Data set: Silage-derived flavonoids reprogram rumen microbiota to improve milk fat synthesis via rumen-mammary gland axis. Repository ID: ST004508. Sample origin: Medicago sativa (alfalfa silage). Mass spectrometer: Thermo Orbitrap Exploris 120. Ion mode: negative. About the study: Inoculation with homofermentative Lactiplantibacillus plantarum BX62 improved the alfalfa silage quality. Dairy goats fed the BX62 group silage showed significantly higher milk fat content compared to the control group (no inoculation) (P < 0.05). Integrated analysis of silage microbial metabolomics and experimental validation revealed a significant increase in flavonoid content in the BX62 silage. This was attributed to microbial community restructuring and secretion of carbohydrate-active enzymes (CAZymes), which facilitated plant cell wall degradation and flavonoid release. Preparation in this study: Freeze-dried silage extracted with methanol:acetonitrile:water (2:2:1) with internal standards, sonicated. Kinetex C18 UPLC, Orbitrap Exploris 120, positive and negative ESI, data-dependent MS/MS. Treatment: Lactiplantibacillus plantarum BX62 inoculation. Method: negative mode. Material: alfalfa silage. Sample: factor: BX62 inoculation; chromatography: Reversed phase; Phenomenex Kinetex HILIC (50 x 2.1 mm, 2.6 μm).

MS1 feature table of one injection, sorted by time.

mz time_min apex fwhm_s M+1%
71.0134 0.50 2.8e6 11 -
307.0334 0.50 2.3e6 3 -
112.9852 0.50 1.3e6 8 -
348.0957 0.50 1.1e6 3 -
117.0319 0.50 1.1e6 4 -
252.9785 0.50 9.6e5 3 -
243.9668 0.51 1.7e6 6 -
89.0349 0.51 1.4e6 3 -
215.0550 0.51 1.0e6 3 -
284.0976 0.51 1.0e6 3 -
224.0777 0.52 1.6e6 3 -
170.0229 0.52 1.3e6 4 -
271.0573 0.52 9.7e5 8 -
156.0658 0.52 5.0e6 7 9
198.0762 0.52 1.5e6 5 -
382.0800 0.52 1.3e6 4 -
389.1543 0.52 1.1e6 7 -
190.9420 0.52 9.5e5 9 -
159.0654 0.53 2.2e6 10 -
310.1756 0.54 2.6e6 3 19
117.0135 0.55 4.1e6 7 -
323.1330 0.56 1.1e6 4 -
117.0144 0.57 2.9e6 5 -
116.9281 0.59 5.0e6 8 -
257.0266 0.59 2.5e6 5 12
289.0527 0.59 1.3e6 9 -
213.0758 0.61 3.9e6 7 10
196.0605 0.62 1.7e6 2 -
219.0764 0.63 6.3e6 2 10
274.0919 0.63 5.8e6 2 13
312.1550 0.63 4.7e6 2 -
312.1075 0.63 4.4e6 2 16
214.0711 0.63 4.3e6 3 -
268.1290 0.63 3.9e6 2 13
186.0398 0.63 3.2e6 14 -
236.0953 0.63 2.7e6 2 -
181.0972 0.63 2.6e6 2 -
298.1393 0.63 2.6e6 2 -
211.0713 0.63 2.2e6 2 -
340.1239 0.63 1.9e6 2 -
215.0551 0.63 1.9e6 3 -
286.1759 0.63 1.8e6 2 -
250.0569 0.63 1.8e6 3 -
120.0118 0.63 1.8e6 2 -
291.0883 0.63 1.7e6 3 -
197.0445 0.63 1.7e6 3 -
145.0498 0.63 1.6e6 2 -
443.1022 0.63 1.4e6 3 -
330.2017 0.63 1.3e6 2 -
342.1655 0.63 1.2e6 2 -
368.0818 0.63 1.2e6 2 -
231.1338 0.63 1.2e6 2 -
165.0546 0.63 1.1e6 5 -
344.1810 0.63 1.1e6 2 -
345.1647 0.63 1.1e6 2 -
336.1282 0.63 1.1e6 4 -
288.1551 0.63 1.1e6 2 -
313.0467 0.63 1.0e6 2 -
216.0865 0.63 1.0e6 3 -
279.1338 0.63 9.8e5 2 -
189.0760 0.63 9.7e5 9 -
271.0815 0.63 9.6e5 4 -
282.1445 0.63 9.6e5 2 -
378.1535 0.63 9.6e5 2 -
329.1491 0.63 8.4e6 2 21
229.1546 0.63 7.3e6 3 11
358.1490 0.63 6.5e6 3 22
340.1859 0.63 6.3e6 2 17
291.1071 0.63 6.1e6 2 -
147.0444 0.63 5.2e6 3 15
322.1394 0.63 5.2e6 3 16
367.1227 0.63 5.1e6 2 14
340.1496 0.63 4.8e6 2 14
217.0608 0.63 3.7e6 3 -
432.2332 0.63 2.9e6 2 -
396.1249 0.63 2.6e6 3 20
284.1238 0.63 2.5e6 3 -
202.0710 0.63 2.4e6 3 -
427.2542 0.63 2.3e6 2 -
328.1498 0.63 1.9e6 3 -
316.1498 0.63 1.8e6 4 -
368.1547 0.63 1.7e6 3 -
230.0116 0.63 1.7e6 3 -
371.0963 0.63 1.7e6 9 -
144.0659 0.63 1.7e6 5 -
326.1229 0.63 1.7e6 2 -
169.0132 0.63 1.6e6 2 -
455.0947 0.63 1.5e6 3 -
187.0602 0.63 1.4e6 8 -
188.0918 0.63 1.2e6 4 -
254.0789 0.63 1.2e6 3 -
584.1961 0.63 1.2e6 2 -
359.0605 0.63 1.2e6 7 -
284.1602 0.63 1.2e6 3 -
233.0655 0.63 1.1e6 3 -
257.1132 0.63 1.1e6 2 -
265.1182 0.63 1.1e6 5 -
532.1740 0.63 1.1e6 2 -
449.2015 0.63 1.0e6 2 -
314.1340 0.63 1.0e6 2 -
215.1390 0.63 9.8e5 2 -
227.0314 0.63 9.8e5 3 -
344.1334 0.63 9.6e5 3 -
156.0658 0.64 5.6e6 3 8
277.0815 0.64 4.0e6 6 -
356.1445 0.64 3.8e6 2 18
320.1337 0.64 2.4e6 3 -
519.1809 0.64 2.3e6 3 -
351.1305 0.64 2.2e6 3 18
353.0858 0.64 1.6e6 3 -
142.9978 0.64 1.5e6 3 -
349.0923 0.64 1.4e6 3 -
266.1022 0.64 1.4e6 4 -
293.1493 0.64 1.3e6 3 -
433.1808 0.64 1.2e6 2 -
115.0396 0.64 1.1e6 19 -
143.0343 0.64 9.7e5 28 -
310.1758 0.65 6.4e6 4 17
235.0712 0.65 4.5e6 3 15
395.0271 0.65 4.4e6 5 15
727.1909 0.65 3.4e6 4 35
273.1079 0.65 1.2e6 5 -
193.0534 0.65 1.0e6 5 -
296.1126 0.65 4.6e6 4 15
206.0848 0.65 4.3e6 3 -
381.1393 0.65 1.1e6 3 -
143.0706 0.66 3.3e6 3 -
354.1175 0.66 2.7e6 5 15
436.1736 0.66 1.6e6 4 -
197.0099 0.66 1.3e6 5 -
276.0837 0.66 1.2e6 8 -
176.0378 0.66 4.9e6 4 -
198.0762 0.66 2.1e6 4 -
189.0395 0.66 1.2e6 6 -
190.0537 0.66 1.1e6 4 -
158.0814 0.67 5.1e6 4 8
183.1129 0.68 1.3e6 4 -
409.1339 0.68 1.2e6 4 -
322.0949 0.69 1.2e6 7 -
190.0021 0.69 9.9e5 10 -
278.1054 0.69 3.7e6 6 -
285.0604 0.69 1.5e6 3 -
389.1545 0.69 9.6e5 3 -
353.0973 0.70 3.8e6 4 15
221.1019 0.70 2.7e6 3 -
343.0687 0.70 2.1e6 3 11
341.0858 0.70 1.5e6 8 14
321.0713 0.71 2.6e6 4 15
330.1655 0.71 9.5e5 9 -
302.1343 0.72 3.1e6 6 11
259.0744 0.72 1.2e6 4 -
386.9984 0.72 1.2e6 7 -
434.1288 0.72 9.5e5 4 -
237.0793 0.72 1.2e6 8 -
175.0966 0.73 1.1e6 5 -
149.0271 0.75 2.2e6 13 -
291.0974 0.75 7.3e6 4 16
356.1445 0.75 1.4e6 4 -
287.0659 0.77 3.8e6 4 15
201.0370 0.77 1.7e6 12 -
385.0758 0.77 9.5e5 8 18
220.0640 0.77 1.8e6 4 -
261.0062 0.77 1.5e6 5 -
279.0833 0.78 1.4e6 5 16
359.0604 0.78 1.2e6 5 15
324.1914 0.79 5.2e6 25 19
188.0919 0.80 7.1e6 4 9
158.0815 0.80 7.6e6 8 -
175.0603 0.80 2.1e6 22 10
153.0155 0.80 1.1e6 3 -
222.0761 0.81 3.4e6 6 21
253.0343 0.81 1.5e6 41 -
229.0702 0.82 1.3e6 6 -
353.0859 0.83 2.4e6 8 18
305.1592 0.83 1.0e6 27 22
307.0556 0.83 1.0e6 9 -
379.1121 0.83 2.8e6 5 22
163.0392 0.83 1.2e6 5 -
184.0606 0.84 2.9e6 12 -
230.0481 0.84 2.0e6 5 11
79.0185 0.84 1.6e6 7 -
248.0586 0.85 3.3e6 5 14
97.0290 0.85 1.2e6 13 -
265.0317 0.85 1.2e6 5 -
329.0264 0.85 1.1e6 3 15
152.0108 0.85 7.0e6 27 -
355.0653 0.85 3.6e6 13 17
109.0289 0.85 2.3e6 7 -
151.0029 0.85 2.1e6 11 11
125.0238 0.85 1.4e6 28 -
107.0133 0.86 1.8e6 10 -
195.0653 0.86 1.6e6 15 -
238.0687 0.87 1.3e6 5 -
374.1701 0.88 2.1e6 8 22
261.0868 0.89 7.5e6 7 16
217.1071 0.90 1.7e6 38 -
203.0715 0.90 1.6e6 14 -
96.9691 0.91 1.8e6 106 -
303.1183 0.91 1.2e6 6 -
259.1286 0.91 3.9e6 6 12
397.1597 0.91 2.0e6 15 22
225.0759 0.91 1.2e6 7 -
262.0707 0.93 9.9e5 6 27
103.0032 0.93 7.4e6 13 -
280.0813 0.93 3.6e6 7 -
403.1700 0.93 1.5e6 12 24
727.1910 0.93 1.4e6 9 34
453.2100 0.95 1.8e6 13 -
313.0554 0.95 1.2e6 30 -
116.9280 0.96 7.7e6 97 -
75.0084 0.97 1.8e6 148 -
169.0134 0.98 4.7e6 15 8
357.0842 0.98 2.8e6 16 17
655.2234 1.00 1.8e6 11 38
379.0895 1.01 1.3e6 17 -
90.0273 1.01 6.9e6 36 -
261.0399 1.01 3.3e6 14 12
287.0660 1.01 2.6e6 10 -
323.0301 1.01 1.7e6 14 -
665.1788 1.01 1.2e6 10 53
431.2280 1.01 1.0e6 12 29
116.0499 1.01 1.0e6 14 -
445.1262 1.02 2.9e6 13 26
255.0532 1.02 2.4e6 6 -
204.0791 1.02 2.1e6 13 -
239.0582 1.02 1.9e6 12 13
521.1240 1.03 3.1e6 13 27
263.0370 1.04 1.0e6 14 -
88.0401 1.06 5.6e6 32 5
220.0639 1.06 5.4e6 7 -
291.0973 1.06 2.1e6 10 -
203.0689 1.06 2.0e6 14 -
203.0914 1.06 1.9e6 14 -
317.1338 1.07 1.3e6 9 -
293.1129 1.08 4.0e6 8 15
315.0948 1.08 2.8e6 18 -
198.0318 1.08 2.6e6 15 -
181.0134 1.08 1.3e6 23 -
285.0843 1.09 2.1e6 20 15
307.1021 1.12 2.8e6 9 -
291.0610 1.12 2.0e6 23 16
388.1708 1.12 1.1e6 11 -
89.0203 1.13 1.3e6 7 -
101.0239 1.14 2.7e6 232 -
252.0866 1.17 4.7e6 13 -
145.0499 1.20 1.2e6 26 -
265.0318 1.21 1.8e6 13 11
237.9958 1.22 1.4e6 15 -
211.0602 1.23 2.6e6 18 13
153.0156 1.25 1.1e6 3 -
161.0812 1.30 1.6e6 26 -
131.0708 1.31 2.7e6 24 -
183.0291 1.40 1.7e6 34 -
201.0372 1.45 2.1e6 64 -
202.9770 1.45 9.5e5 72 -
141.0162 1.48 3.8e6 21 -
141.0163 1.53 4.0e6 3 -
174.0013 1.54 1.4e6 64 -
129.0552 1.55 5.4e6 8 -
151.0395 1.55 1.5e6 20 11
369.0812 1.57 2.8e6 34 18
171.0268 1.58 1.7e6 70 -
90.0276 1.58 3.4e6 3 -
130.0868 1.60 6.9e6 38 -
129.0552 1.60 5.2e6 22 -
114.0556 1.62 4.4e6 21 -
141.0163 1.69 4.5e6 10 -
417.1025 1.75 4.3e6 28 18
141.0163 1.79 4.4e6 9 -
141.0163 1.99 4.7e6 16 -
114.0556 1.99 3.5e6 17 -
146.9654 2.04 1.2e6 61 -
87.0449 2.05 5.0e6 13 -
232.9745 2.18 1.1e6 66 7
150.0554 2.22 1.2e6 28 -
302.1033 2.24 1.5e6 16 -
123.0447 2.28 2.6e6 8 -
96.9597 2.31 4.8e6 34 -
302.1500 2.31 1.1e6 8 -
138.0555 2.32 2.9e6 7 8
258.0373 2.33 1.7e6 8 -
245.0922 2.34 1.3e6 8 -
695.2548 2.34 2.8e6 3 42
355.0657 2.34 1.8e6 12 20
362.1443 2.34 1.5e6 7 17
298.1397 2.34 1.3e6 5 -
324.1916 2.34 1.0e6 13 -
175.0968 2.35 1.1e6 15 -
227.0528 2.36 1.6e6 5 -
315.0742 2.36 9.8e5 5 -
137.0602 2.38 3.6e6 6 9
387.0920 2.38 1.7e6 5 -
241.0861 2.38 1.3e6 5 16
324.0712 2.38 9.5e5 4 -
406.1638 2.39 3.5e6 6 19
178.0866 2.39 1.1e6 8 -
351.1181 2.39 4.4e6 9 17
391.1495 2.39 4.2e6 4 21
303.1801 2.39 1.9e6 10 18
407.1449 2.39 9.9e5 4 -
369.0812 2.40 8.4e6 7 17
385.1127 2.40 1.0e6 6 18
243.1704 2.41 1.4e6 5 -
281.0533 2.41 9.8e5 9 -
439.1593 2.41 5.6e6 5 23
277.0819 2.41 2.5e6 22 17
475.1356 2.41 1.8e6 5 26
266.0659 2.41 1.8e6 4 16
502.1550 2.41 1.5e6 5 22
252.0868 2.42 5.0e6 7 -
393.1287 2.43 1.7e6 10 22
453.1502 2.43 1.1e6 5 22
211.0279 2.43 1.7e6 12 -
429.1050 2.43 1.1e6 4 24
271.0965 2.44 2.8e6 4 -
695.2545 2.44 2.8e6 3 38
359.1001 2.44 2.2e6 5 -
171.0920 2.44 1.7e6 13 -
451.1593 2.44 9.7e5 4 28
319.1175 2.45 6.7e6 4 17
538.1183 2.45 1.5e6 3 27
301.1393 2.46 1.8e6 8 -
351.1286 2.46 1.7e6 6 -
349.1276 2.46 1.1e6 5 -
121.0288 2.47 1.6e6 16 -
178.0501 2.47 1.2e6 5 -
93.0342 2.47 6.2e6 7 7
223.1351 2.47 3.4e6 5 12
305.0767 2.47 1.0e6 10 -
189.0760 2.47 9.9e5 6 -
491.1390 2.49 7.5e6 3 22
215.0108 2.49 2.8e6 4 -
711.2496 2.49 1.9e6 4 38
293.1228 2.49 1.8e6 4 -
359.0757 2.49 1.5e6 4 24
305.1594 2.49 9.8e5 14 -
151.0394 2.49 4.7e6 6 8
197.0811 2.49 3.6e6 7 -
319.1288 2.49 2.6e6 7 19
283.0449 2.49 1.3e6 8 -
116.9280 2.50 8.2e6 39 -
361.0681 2.50 2.5e6 4 14
107.0498 2.50 2.0e6 5 -
388.0867 2.50 1.6e6 4 16
177.0186 2.50 1.5e6 5 -
399.0917 2.50 1.5e6 8 -
301.1280 2.50 1.4e6 13 -
295.0028 2.50 1.3e6 11 -
311.1126 2.51 1.6e6 4 -
529.0581 2.51 1.5e6 5 26
324.1551 2.51 1.1e6 5 -
121.0289 2.51 3.3e6 7 -
229.0972 2.51 2.5e6 6 -
178.0866 2.51 1.3e6 4 -
535.0950 2.52 1.1e6 7 25
407.1330 2.53 6.6e6 4 24
103.0032 2.53 5.6e6 11 -
87.0084 2.53 4.3e6 28 -
201.0760 2.53 9.5e5 16 -
135.0445 2.53 6.3e6 6 11
255.0389 2.53 3.1e6 7 -
429.2324 2.53 2.2e6 3 22
158.0816 2.53 1.6e6 13 -
130.9981 2.54 7.9e6 8 -
431.1178 2.54 3.4e6 7 22
313.1281 2.54 3.1e6 5 17
363.1067 2.54 2.7e6 4 14
217.0263 2.54 2.5e6 4 11
307.1022 2.54 2.4e6 12 -
561.1441 2.54 2.4e6 3 -
360.1285 2.54 2.2e6 3 -
300.1076 2.54 2.0e6 4 -
423.1762 2.54 1.4e6 5 -
519.1495 2.54 1.2e6 6 38
385.0899 2.54 1.0e6 4 -
533.1861 2.54 9.6e5 10 -
137.0601 2.55 3.0e6 5 -
271.0813 2.55 1.9e6 4 -
607.1283 2.55 1.7e6 5 29
547.1918 2.55 1.6e6 4 39
513.1133 2.55 1.2e6 6 -
349.1136 2.55 1.1e6 6 -
421.1113 2.55 9.8e5 3 -
176.0394 2.55 1.1e6 3 -
236.0918 2.55 1.0e6 4 -
353.0863 2.56 6.4e6 12 19
341.0863 2.56 3.1e6 10 17
279.0977 2.56 2.1e6 6 -
401.1103 2.56 1.8e6 7 -
349.1018 2.56 1.6e6 4 -
538.1182 2.56 1.4e6 3 31
719.3110 2.56 1.2e6 4 -
379.0687 2.56 1.2e6 4 -
333.1079 2.57 7.0e6 4 16
573.2299 2.57 5.9e6 4 26
791.2950 2.57 3.1e6 4 38
797.3324 2.57 2.8e6 4 39
600.2498 2.57 1.9e6 4 33
625.2127 2.57 1.9e6 4 36
315.0744 2.57 1.5e6 5 -
